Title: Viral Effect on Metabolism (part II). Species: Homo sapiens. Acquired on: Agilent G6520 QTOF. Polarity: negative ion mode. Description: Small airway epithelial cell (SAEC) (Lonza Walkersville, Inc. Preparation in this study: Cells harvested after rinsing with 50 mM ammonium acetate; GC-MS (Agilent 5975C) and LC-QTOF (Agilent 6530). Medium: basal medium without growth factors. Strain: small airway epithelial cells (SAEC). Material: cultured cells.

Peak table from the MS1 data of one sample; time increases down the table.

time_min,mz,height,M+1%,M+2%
3.38,275.166,1.2e3,-,-
3.38,401.116,1.1e3,-,-
3.38,148.991,9.6e2,-,-
3.40,313.237,1.3e3,-,-
3.40,414.131,1.0e3,-,-
3.42,311.295,3.0e3,24,-
3.42,135.971,1.3e3,-,-
3.42,223.098,1.3e3,-,-
3.42,432.261,1.1e3,-,-
3.42,277.182,1.0e3,-,-
3.43,194.987,1.5e3,-,-
3.43,356.266,1.3e3,-,-
3.43,112.985,1.2e3,-,-
3.43,261.060,1.1e3,-,-
3.45,271.084,3.0e3,-,-
3.45,361.006,1.6e3,-,-
3.45,412.131,1.0e3,-,-
3.47,913.578,2.7e3,54,-
3.47,910.551,2.1e3,-,-
3.47,969.564,1.0e3,-,-
3.48,915.595,2.7e3,57,-
3.48,309.278,2.0e3,34,-
3.48,275.104,1.6e3,-,-
3.48,433.288,1.0e3,-,-
3.50,329.267,2.1e3,-,-
3.50,925.521,1.1e3,51,56
3.52,911.561,3.0e3,45,-
3.52,421.225,1.3e3,-,-
3.53,907.530,1.6e3,58,-
3.55,534.309,1.4e3,48,-
3.55,194.056,1.3e3,-,-
3.55,248.057,1.1e3,-,-
3.57,307.264,2.5e3,32,-
3.57,169.066,2.3e3,-,-
3.57,354.247,2.0e3,-,-
3.57,358.240,1.9e3,-,-
3.57,869.551,1.5e3,54,-
3.57,153.015,1.3e3,-,-
3.57,366.268,1.3e3,-,-
3.58,881.514,2.3e3,43,-
